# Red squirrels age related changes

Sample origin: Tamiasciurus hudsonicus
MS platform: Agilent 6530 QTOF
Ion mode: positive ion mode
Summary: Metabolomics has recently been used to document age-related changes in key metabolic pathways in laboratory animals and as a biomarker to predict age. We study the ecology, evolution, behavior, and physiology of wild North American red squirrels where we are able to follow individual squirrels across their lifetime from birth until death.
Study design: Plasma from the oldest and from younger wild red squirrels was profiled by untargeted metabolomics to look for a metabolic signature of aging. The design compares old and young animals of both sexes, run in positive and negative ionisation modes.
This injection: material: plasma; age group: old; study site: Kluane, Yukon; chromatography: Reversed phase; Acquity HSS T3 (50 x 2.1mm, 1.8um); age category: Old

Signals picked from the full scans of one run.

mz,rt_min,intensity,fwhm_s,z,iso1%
926.757,24.02,2.9e3,3,-,-
139.984,24.02,2.8e3,6,-,-
917.720,24.03,1.4e4,5,1,61
872.770,24.03,1.1e4,5,-,-
915.707,24.03,9.5e3,5,1,65
873.757,24.03,8.4e3,6,1,68
894.752,24.03,8.4e3,4,1,82
174.958,24.03,7.2e3,7,-,-
167.010,24.03,5.5e3,9,-,-
907.718,24.03,5.3e3,5,1,64
921.750,24.03,5.1e3,6,1,83
931.710,24.03,4.6e3,5,1,68
924.790,24.03,4.6e3,5,-,-
851.705,24.03,4.2e3,5,1,57
849.688,24.03,4.1e3,6,1,67
724.528,24.03,3.5e3,3,-,-
928.761,24.03,3.5e3,5,-,-
143.029,24.03,3.4e3,10,-,-
957.713,24.03,3.2e3,4,1,71
893.713,24.03,3.2e3,6,-,-
745.579,24.03,3.1e3,3,1,54
718.540,24.04,4.4e3,4,-,-
876.553,24.05,1.6e4,3,1,53
691.575,24.05,4.0e3,4,-,-
860.504,24.05,3.2e3,2,1,59
589.248,24.06,6.7e3,4,1,46
836.507,24.06,2.8e3,3,1,66
397.756,24.07,1.4e4,8,2,37
398.256,24.07,7.6e3,4,2,31
476.315,24.07,6.1e3,6,1,34
815.539,24.07,3.3e3,9,1,41
749.036,24.07,7.7e3,5,2,85
752.041,24.07,4.6e3,6,1,57
798.513,24.08,1.2e4,6,1,65
792.551,24.08,9.6e3,7,1,81
776.578,24.08,9.1e3,5,1,52
399.764,24.08,4.7e3,6,-,-
758.024,24.08,4.2e3,5,1,70
795.521,24.08,3.3e3,6,-,-
741.534,24.08,2.8e3,6,-,-
